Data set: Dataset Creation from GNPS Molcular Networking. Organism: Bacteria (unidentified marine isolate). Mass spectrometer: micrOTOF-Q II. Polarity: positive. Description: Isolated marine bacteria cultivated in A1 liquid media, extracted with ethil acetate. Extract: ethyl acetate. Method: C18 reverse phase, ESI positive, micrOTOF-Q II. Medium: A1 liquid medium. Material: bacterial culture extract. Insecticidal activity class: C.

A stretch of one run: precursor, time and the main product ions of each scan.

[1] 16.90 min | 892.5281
256.234 (513), 300.118 (611), 313.141 (500), 317.067 (624), 335.123 (652), 341.122 (958), 342.050 (541), 355.172 (597), 369.990 (569), 376.146 (611), 397.075 (555), 415.199 (624), 416.193 (569), 425.138 (680), 431.071 (624), 441.279 (555), 443.200 (500), 467.155 (999), 468.116 (749), 470.150 (569), 473.140 (500), 477.208 (624), 500.343 (500), 501.220 (597), 520.099 (541), 522.222 (513), 543.162 (513), 552.194 (583), 582.193 (500), 582.836 (624), 611.239 (500), 703.246 (500), 767.437 (500), 831.375 (500), 866.555 (860), 876.476 (597)

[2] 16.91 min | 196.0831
91.063 (87), 94.062 (999), 95.042 (200), 97.042 (183), 97.975 (87), 98.058 (329), 100.064 (162), 103.070 (179), 104.048 (179), 106.069 (166), 106.955 (50), 107.082 (279), 108.077 (208), 110.053 (133), 111.045 (283), 119.065 (187), 121.076 (333), 122.100 (554), 123.095 (275), 137.103 (83), 168.084 (154), 169.035 (175), 175.801 (58)

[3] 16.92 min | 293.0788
99.032 (221), 103.039 (473), 105.070 (999), 106.062 (368), 108.089 (347), 109.034 (568), 116.057 (326), 122.015 (400), 122.061 (547), 125.064 (400), 130.090 (736), 131.097 (116), 141.038 (410), 180.001 (568), 248.166 (368), 258.029 (463), 259.072 (337), 272.711 (84), 273.171 (452), 273.799 (126), 274.057 (231), 275.037 (379), 275.183 (315), 275.943 (189), 276.104 (252), 277.218 (473), 278.180 (116), 280.034 (337), 290.920 (189), 291.107 (389), 291.182 (242)

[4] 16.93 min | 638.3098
96.080 (284), 109.055 (322), 133.083 (295), 259.124 (289), 280.204 (393), 293.116 (366), 303.092 (317), 319.052 (862), 323.194 (617), 325.081 (322), 325.195 (349), 327.137 (644), 332.052 (775), 332.225 (289), 339.120 (551), 345.160 (934), 346.132 (502), 356.061 (289), 357.058 (371), 365.049 (999), 365.163 (339), 366.072 (453), 380.122 (317), 389.215 (333), 412.158 (366), 420.049 (306), 431.185 (464), 438.183 (311), 449.213 (579), 481.295 (366), 517.241 (311), 523.469 (513), 524.229 (377), 601.423 (289), 636.210 (486), 636.337 (513)

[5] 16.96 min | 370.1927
97.059 (214), 104.058 (235), 113.072 (235), 120.079 (374), 129.044 (230), 130.070 (320), 133.092 (208), 256.107 (337), 258.095 (198), 259.102 (230), 268.123 (422), 269.131 (742), 271.125 (999), 273.221 (235), 278.031 (214), 286.142 (214), 299.183 (342), 300.078 (256), 310.090 (219), 317.222 (305), 323.017 (224), 323.154 (305), 324.116 (235), 327.050 (219), 329.088 (208), 332.227 (305), 333.214 (347), 334.186 (283), 335.175 (331), 341.150 (305), 352.096 (219), 352.230 (518), 352.662 (230), 353.107 (219), 353.402 (203), 354.225 (326)

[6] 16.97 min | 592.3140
130.051 (115), 258.083 (45), 299.990 (54), 309.205 (42), 313.176 (41), 315.105 (47), 323.155 (68), 330.150 (42), 338.093 (56), 343.165 (40), 346.199 (41), 352.090 (61), 383.201 (68), 522.223 (44), 545.320 (53), 546.267 (48), 559.265 (68), 574.296 (999), 575.295 (305), 576.302 (199), 590.352 (48)

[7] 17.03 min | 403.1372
95.085 (139), 105.065 (232), 114.131 (114), 117.049 (174), 130.054 (129), 180.008 (129), 199.055 (119), 214.797 (129), 263.201 (154), 271.067 (129), 273.056 (161), 273.148 (121), 287.121 (194), 288.197 (169), 292.096 (141), 297.099 (361), 312.078 (184), 313.139 (129), 315.101 (149), 316.110 (116), 328.112 (159), 339.085 (121), 340.327 (139), 345.141 (146), 351.180 (151), 355.091 (126), 356.117 (270), 357.103 (207), 369.424 (134), 373.112 (154), 384.075 (129), 385.232 (323), 386.241 (207), 387.213 (245), 388.115 (154), 403.141 (999)

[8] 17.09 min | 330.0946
91.052 (56), 103.056 (150), 105.073 (103), 106.072 (66), 107.080 (56), 116.059 (65), 119.061 (66), 130.064 (68), 160.030 (61), 160.102 (65), 167.062 (129), 175.077 (57), 240.050 (66), 251.046 (75), 253.039 (129), 259.101 (57), 266.182 (62), 267.192 (85), 272.079 (144), 274.064 (133), 284.080 (279), 286.095 (79), 287.092 (87), 295.048 (62), 297.102 (84), 300.176 (65), 301.091 (88), 302.068 (61), 311.092 (999), 311.232 (104), 312.102 (321), 313.127 (75), 313.207 (91), 314.121 (77), 315.099 (58), 330.098 (408)

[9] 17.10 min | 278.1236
57.051 (218), 91.059 (572), 102.955 (127), 103.027 (191), 103.851 (54), 105.084 (509), 106.063 (236), 109.049 (844), 110.031 (291), 115.053 (490), 116.982 (354), 117.068 (472), 119.085 (445), 120.078 (381), 125.013 (345), 128.061 (345), 129.076 (472), 130.069 (999), 155.075 (463), 189.086 (64), 195.092 (291), 250.123 (608), 260.155 (263), 261.137 (418), 263.997 (164)

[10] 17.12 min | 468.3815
98.093 (122), 99.037 (22), 109.089 (22), 119.078 (16), 128.107 (17), 130.057 (18), 259.088 (16), 271.081 (17), 282.030 (17), 287.071 (26), 291.244 (15), 292.093 (15), 306.111 (21), 306.257 (17), 313.075 (17), 320.118 (31), 334.080 (22), 335.117 (22), 336.122 (29), 338.104 (17), 366.141 (17), 366.307 (24), 383.069 (17), 394.312 (24), 396.332 (16), 397.333 (19), 421.254 (16), 425.096 (16), 428.194 (16), 440.206 (19), 449.199 (30), 450.201 (22), 452.414 (16), 466.242 (30), 466.398 (29), 468.383 (999)

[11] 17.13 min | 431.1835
103.051 (556), 113.064 (243), 115.049 (248), 117.061 (297), 121.023 (319), 130.077 (545), 131.060 (248), 136.093 (265), 141.066 (275), 244.954 (286), 270.110 (502), 271.115 (265), 272.118 (432), 284.099 (330), 287.089 (475), 290.096 (232), 294.105 (286), 300.126 (340), 303.106 (254), 312.085 (238), 314.065 (302), 315.077 (308), 317.132 (421), 343.100 (292), 359.127 (248), 369.090 (302), 371.174 (243), 374.165 (400), 377.244 (319), 385.173 (265), 399.322 (275), 413.240 (281), 422.935 (243), 429.111 (286), 429.301 (902), 431.178 (999)

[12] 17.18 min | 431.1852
105.063 (185), 107.043 (161), 111.112 (189), 121.060 (185), 126.046 (196), 130.072 (566), 258.111 (150), 263.130 (168), 273.174 (185), 275.149 (143), 290.153 (168), 294.043 (147), 297.130 (157), 312.120 (147), 317.142 (960), 318.139 (147), 324.130 (175), 351.125 (147), 355.054 (147), 361.197 (161), 367.015 (154), 369.147 (164), 375.260 (175), 379.262 (632), 383.105 (290), 385.204 (157), 387.187 (157), 388.136 (171), 397.273 (461), 397.401 (161), 398.256 (217), 412.279 (213), 413.212 (311), 415.271 (999), 416.286 (824), 429.292 (929)

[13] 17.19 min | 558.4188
104.047 (254), 110.118 (265), 111.030 (254), 117.093 (475), 137.088 (265), 263.092 (292), 267.191 (276), 281.165 (287), 291.121 (281), 291.217 (530), 302.153 (375), 304.201 (287), 306.117 (502), 309.129 (265), 313.097 (254), 327.073 (304), 328.107 (894), 330.083 (281), 330.195 (270), 332.834 (265), 334.245 (254), 349.280 (409), 379.247 (375), 401.111 (409), 406.150 (436), 406.654 (276), 407.286 (298), 423.325 (486), 425.307 (254), 442.228 (337), 472.182 (270), 525.145 (287), 540.179 (409), 541.399 (883), 542.390 (999), 556.169 (475)

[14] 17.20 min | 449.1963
100.073 (124), 105.069 (293), 111.076 (142), 118.066 (134), 119.080 (127), 120.052 (119), 121.056 (155), 130.080 (119), 151.052 (129), 159.078 (187), 161.092 (127), 256.129 (129), 260.061 (174), 269.012 (148), 271.097 (287), 273.076 (137), 303.112 (145), 362.109 (187), 366.261 (142), 367.168 (227), 372.033 (129), 383.173 (161), 385.194 (132), 386.184 (290), 393.279 (240), 395.166 (137), 413.183 (496), 415.303 (192), 416.113 (129), 418.126 (124), 430.154 (158), 431.198 (999), 432.188 (593), 433.195 (235), 434.112 (148), 447.312 (203)

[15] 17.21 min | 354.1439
105.059 (52), 117.068 (88), 154.073 (57), 181.092 (78), 255.072 (178), 256.084 (99), 292.080 (48), 308.143 (999), 309.142 (186), 312.193 (150), 319.218 (41), 352.119 (121), 354.145 (679)

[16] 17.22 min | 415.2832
97.055 (297), 105.065 (320), 106.069 (163), 108.081 (160), 111.037 (153), 119.080 (366), 130.062 (212), 143.087 (160), 255.078 (140), 264.087 (199), 271.194 (173), 273.107 (310), 281.120 (160), 285.066 (150), 297.127 (166), 298.085 (255), 301.154 (170), 313.089 (170), 316.106 (206), 325.107 (251), 326.134 (215), 361.284 (287), 362.244 (144), 363.195 (160), 370.051 (157), 371.217 (150), 373.145 (170), 379.252 (849), 380.258 (163), 381.284 (206), 396.072 (144), 397.277 (999), 398.194 (209), 399.187 (261), 400.099 (212), 413.306 (153)

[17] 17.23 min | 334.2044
98.059 (87), 105.072 (58), 119.072 (51), 120.084 (56), 126.048 (77), 233.843 (44), 252.200 (108), 270.206 (999), 271.204 (177), 272.205 (57), 298.186 (63), 315.154 (57), 316.077 (41), 316.188 (251), 317.193 (67), 318.178 (51), 332.109 (44)

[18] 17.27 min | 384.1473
91.050 (106), 92.052 (49), 94.037 (39), 101.012 (39), 109.100 (43), 112.082 (55), 114.035 (45), 115.050 (39), 133.105 (37), 152.144 (37), 167.063 (38), 185.090 (39), 264.108 (41), 271.029 (36), 276.081 (39), 280.145 (716), 281.147 (81), 287.072 (71), 316.035 (40), 317.242 (39), 322.187 (44), 324.132 (36), 325.121 (39), 327.097 (79), 328.094 (36), 330.289 (47), 342.101 (38), 344.062 (40), 347.165 (65), 360.954 (39), 365.203 (109), 366.116 (39), 368.086 (96), 373.067 (37), 382.120 (57), 384.152 (999)

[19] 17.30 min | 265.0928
99.026 (449), 105.034 (999), 109.077 (629), 121.008 (460), 121.062 (382), 130.060 (572), 140.015 (460), 212.161 (157), 263.165 (449)

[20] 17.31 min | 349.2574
105.068 (999), 107.078 (798), 115.046 (452), 145.100 (519), 217.818 (308), 228.197 (308), 250.033 (394), 261.208 (317), 264.062 (356), 265.919 (336), 273.063 (432), 275.167 (432), 283.089 (336), 290.072 (308), 290.206 (375), 294.102 (961), 297.212 (317), 300.109 (365), 301.125 (480), 303.107 (721), 304.138 (413), 305.090 (346), 306.177 (356), 308.107 (346), 309.152 (327), 310.207 (423), 313.163 (653), 319.044 (413), 320.058 (413), 322.076 (384), 330.096 (480), 331.051 (413), 331.127 (346), 332.080 (538), 332.255 (317), 333.033 (509)

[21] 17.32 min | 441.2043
105.081 (73), 107.105 (55), 120.081 (55), 130.066 (139), 144.043 (53), 275.199 (74), 277.216 (51), 284.125 (50), 290.083 (51), 290.157 (55), 292.061 (75), 308.231 (63), 310.171 (94), 316.146 (87), 317.196 (55), 323.148 (74), 324.098 (113), 335.196 (54), 338.166 (55), 341.189 (59), 348.224 (61), 365.152 (88), 369.248 (70), 377.125 (80), 383.159 (85), 389.257 (70), 396.151 (88), 398.331 (58), 402.168 (56), 415.373 (55), 422.201 (59), 423.058 (53), 424.155 (53), 425.296 (71), 439.214 (178), 441.209 (999)

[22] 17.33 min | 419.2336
100.084 (345), 101.056 (566), 103.048 (345), 107.080 (360), 108.086 (367), 115.052 (360), 121.061 (316), 137.091 (301), 144.088 (345), 169.997 (309), 270.158 (426), 271.128 (316), 274.115 (353), 291.222 (389), 296.148 (411), 302.099 (720), 307.166 (478), 312.182 (360), 313.034 (529), 340.143 (382), 355.171 (330), 359.144 (323), 361.077 (367), 366.174 (316), 376.189 (316), 376.232 (382), 383.110 (367), 385.125 (353), 385.226 (330), 386.072 (999), 387.167 (323), 390.057 (309), 399.200 (323), 401.230 (455), 402.229 (316), 417.266 (602)

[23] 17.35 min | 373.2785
91.050 (57), 95.087 (59), 105.060 (74), 106.059 (74), 109.066 (67), 110.061 (73), 112.043 (88), 113.054 (70), 119.065 (67), 120.098 (57), 131.088 (60), 139.101 (60), 147.093 (59), 255.154 (77), 259.110 (67), 281.049 (74), 285.070 (57), 312.119 (77), 314.091 (62), 324.114 (60), 327.111 (68), 327.196 (65), 329.199 (67), 331.095 (63), 340.260 (84), 343.201 (60), 345.134 (57), 353.147 (102), 354.048 (96), 356.094 (65), 356.322 (62), 357.223 (158), 358.275 (90), 365.675 (60), 370.118 (57), 371.239 (999)

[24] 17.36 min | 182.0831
82.060 (135), 93.061 (168), 96.041 (999), 97.048 (194), 98.019 (45), 98.079 (117), 102.040 (170), 103.054 (153), 106.060 (161), 107.065 (102), 108.072 (123), 109.093 (123), 113.054 (51), 120.045 (218), 121.003 (87), 121.834 (63), 123.083 (102), 125.052 (323), 128.057 (144), 136.079 (129), 137.066 (132), 139.078 (123), 140.066 (147), 154.054 (75), 164.085 (117), 165.069 (105), 168.162 (51), 182.084 (114)

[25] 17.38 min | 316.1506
96.005 (616), 104.063 (657), 107.062 (534), 108.021 (657), 109.101 (383), 114.053 (574), 118.053 (875), 119.055 (438), 120.042 (725), 122.057 (616), 127.040 (574), 130.067 (657), 134.092 (561), 135.053 (711), 154.085 (588), 188.167 (465), 256.039 (588), 259.066 (438), 265.183 (438), 268.060 (534), 269.258 (657), 270.034 (547), 271.139 (356), 277.163 (424), 282.115 (465), 283.105 (534), 284.173 (657), 290.124 (397), 296.092 (451), 297.079 (424), 298.152 (410), 299.132 (643), 302.056 (383), 306.700 (506), 314.150 (999), 314.309 (711)

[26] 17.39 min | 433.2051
101.055 (540), 105.042 (270), 117.063 (265), 119.054 (227), 130.065 (350), 264.069 (279), 282.158 (284), 283.152 (279), 287.067 (237), 294.170 (298), 297.094 (246), 304.115 (237), 329.092 (876), 330.099 (346), 334.158 (232), 337.094 (327), 337.217 (241), 338.163 (407), 339.192 (289), 342.158 (270), 346.078 (275), 348.078 (303), 360.205 (237), 361.205 (237), 370.107 (379), 371.116 (279), 379.250 (540), 387.142 (241), 395.373 (421), 399.239 (426), 403.112 (497), 404.173 (270), 415.229 (696), 416.289 (393), 417.130 (402), 431.099 (999)

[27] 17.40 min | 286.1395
91.053 (41), 105.074 (82), 116.050 (48), 117.060 (45), 144.056 (80), 145.038 (77), 258.148 (202), 265.096 (56), 266.101 (999), 267.103 (188), 268.269 (42), 284.112 (110)

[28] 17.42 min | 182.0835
92.050 (41), 96.041 (999), 97.048 (402), 106.061 (118), 120.044 (151), 121.052 (131), 125.044 (144), 136.075 (122), 149.051 (85), 164.067 (88), 182.086 (55)

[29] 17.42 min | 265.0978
93.050 (201), 95.006 (379), 115.042 (426), 115.961 (124), 116.055 (999), 122.058 (395), 131.084 (402), 144.042 (240), 167.112 (170), 191.852 (54), 199.141 (201), 206.061 (310), 223.038 (318), 250.066 (341), 263.115 (410)

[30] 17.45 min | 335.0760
97.002 (324), 98.008 (350), 105.105 (482), 107.091 (456), 109.099 (368), 115.019 (482), 115.086 (368), 117.069 (368), 118.086 (421), 120.038 (482), 123.028 (430), 135.088 (430), 136.048 (491), 146.027 (368), 159.051 (430), 235.977 (368), 259.048 (447), 262.159 (386), 270.115 (421), 272.087 (473), 273.223 (350), 275.013 (386), 275.080 (359), 287.075 (412), 288.175 (403), 290.108 (552), 294.009 (377), 302.099 (745), 302.241 (359), 305.041 (894), 305.196 (701), 317.085 (999), 319.222 (762), 320.094 (579), 320.228 (342), 333.200 (745)

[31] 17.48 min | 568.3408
105.060 (14), 115.068 (18), 122.059 (22), 265.112 (26), 279.149 (25), 283.110 (23), 285.139 (19), 287.174 (15), 294.185 (12), 299.085 (12), 322.138 (24), 323.131 (12), 325.148 (17), 329.099 (13), 340.110 (14), 369.082 (13), 372.147 (20), 376.175 (21), 377.188 (14), 385.214 (12), 397.215 (16), 410.154 (14), 435.191 (12), 455.225 (17), 510.113 (14), 515.312 (26), 523.283 (12), 537.047 (12), 537.316 (13), 538.230 (12), 551.240 (17), 552.315 (14), 565.328 (13), 566.115 (19), 566.310 (16), 568.340 (999)

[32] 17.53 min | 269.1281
71.896 (223), 91.048 (446), 101.071 (375), 105.041 (651), 106.029 (357), 107.066 (259), 107.940 (134), 110.077 (330), 115.047 (223), 118.884 (62), 119.047 (508), 120.901 (107), 121.044 (384), 123.073 (446), 124.992 (276), 130.063 (999), 199.172 (116), 257.010 (276), 267.206 (196)

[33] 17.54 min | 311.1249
95.089 (360), 97.056 (440), 98.056 (296), 100.073 (431), 105.080 (392), 107.084 (280), 108.053 (304), 109.057 (208), 115.056 (248), 117.057 (288), 128.063 (543), 129.071 (272), 130.066 (360), 134.067 (304), 143.073 (424), 261.068 (408), 264.103 (256), 265.011 (264), 267.168 (288), 268.262 (551), 269.070 (304), 269.158 (224), 270.053 (352), 275.199 (280), 277.177 (288), 280.070 (288), 282.967 (280), 283.160 (320), 290.178 (232), 291.176 (352), 292.162 (999), 293.070 (312), 293.249 (392), 294.080 (384), 295.092 (344), 309.123 (616)

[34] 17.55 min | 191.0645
89.034 (316), 91.050 (467), 102.030 (144), 103.042 (424), 105.062 (151), 108.042 (381), 111.018 (165), 112.081 (309), 116.049 (999), 117.054 (949), 117.964 (65), 118.056 (560), 119.052 (539), 120.065 (331), 130.048 (747), 132.055 (323), 144.058 (180), 146.104 (323), 149.011 (266), 149.095 (316), 161.061 (251)

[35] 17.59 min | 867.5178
222.806 (166), 269.198 (148), 270.030 (203), 274.141 (152), 293.109 (138), 333.211 (145), 357.161 (163), 365.173 (159), 367.072 (253), 375.136 (152), 376.180 (163), 386.238 (337), 392.181 (156), 434.162 (156), 435.184 (282), 440.308 (380), 444.251 (174), 445.256 (999), 446.260 (724), 447.257 (449), 448.278 (246), 449.274 (232), 460.124 (192), 461.240 (355), 470.230 (177), 471.260 (170), 491.231 (141), 493.254 (148), 496.131 (166), 499.271 (141), 504.133 (159), 505.171 (145), 510.169 (156), 660.430 (145), 779.186 (181), 835.425 (159)

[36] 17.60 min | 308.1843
101.080 (259), 103.056 (373), 105.068 (224), 106.037 (263), 121.099 (179), 123.023 (119), 123.069 (149), 124.070 (99), 142.110 (239), 146.054 (184), 150.098 (244), 155.060 (164), 179.089 (224), 190.877 (159), 216.035 (109), 240.116 (134), 249.100 (194), 251.076 (224), 257.237 (164), 262.088 (229), 262.184 (159), 264.121 (89), 266.106 (159), 271.143 (184), 276.929 (124), 281.101 (263), 281.889 (104), 289.119 (164), 290.075 (234), 290.177 (999), 291.164 (542), 292.144 (134), 293.223 (159), 294.081 (164), 295.121 (134), 306.121 (507)

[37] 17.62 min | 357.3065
97.064 (182), 102.034 (137), 105.060 (283), 107.074 (162), 121.056 (131), 143.084 (210), 148.112 (134), 149.103 (129), 238.016 (160), 256.059 (148), 263.167 (207), 265.106 (134), 267.090 (193), 269.186 (445), 280.084 (131), 283.157 (392), 284.118 (134), 285.115 (143), 294.079 (145), 294.282 (280), 295.279 (333), 300.061 (162), 301.170 (182), 310.098 (134), 313.068 (207), 314.142 (151), 321.221 (241), 323.220 (182), 328.237 (126), 329.055 (145), 339.190 (168), 340.122 (218), 341.214 (546), 342.236 (190), 355.248 (168), 357.307 (999)

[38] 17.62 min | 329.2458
91.052 (276), 96.050 (218), 103.048 (505), 105.047 (255), 107.080 (244), 115.050 (191), 119.077 (181), 125.041 (250), 131.048 (276), 142.105 (213), 144.046 (181), 253.187 (229), 255.211 (819), 269.183 (340), 270.261 (191), 271.160 (197), 278.090 (271), 281.103 (186), 281.231 (340), 283.067 (335), 283.182 (282), 285.170 (298), 286.111 (234), 287.129 (393), 295.265 (244), 301.160 (255), 303.133 (186), 310.328 (234), 311.154 (229), 312.051 (191), 312.267 (234), 313.066 (186), 314.040 (276), 314.225 (207), 327.137 (436), 329.245 (999)

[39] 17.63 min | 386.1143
91.052 (78), 101.055 (296), 103.053 (104), 105.062 (60), 109.063 (62), 111.045 (66), 129.062 (63), 129.993 (103), 136.085 (80), 161.117 (63), 258.220 (67), 263.069 (90), 271.112 (60), 272.059 (186), 281.165 (100), 282.060 (66), 303.242 (73), 307.091 (74), 307.214 (74), 313.219 (133), 314.224 (112), 319.119 (63), 324.209 (90), 325.111 (73), 329.196 (67), 331.227 (328), 339.132 (62), 340.113 (999), 341.118 (171), 342.154 (69), 349.269 (70), 350.256 (63), 359.210 (62), 368.309 (160), 369.227 (144), 384.191 (66)

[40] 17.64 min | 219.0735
81.944 (46), 101.021 (62), 102.045 (999), 103.052 (310), 104.052 (230), 108.086 (73), 113.055 (147), 114.055 (61), 115.058 (255), 117.099 (57), 120.065 (68), 121.066 (40), 123.108 (72), 128.932 (59), 129.047 (84), 130.037 (132), 131.043 (50), 132.081 (40), 143.061 (108), 157.031 (88), 159.054 (66), 160.047 (101), 175.067 (61)
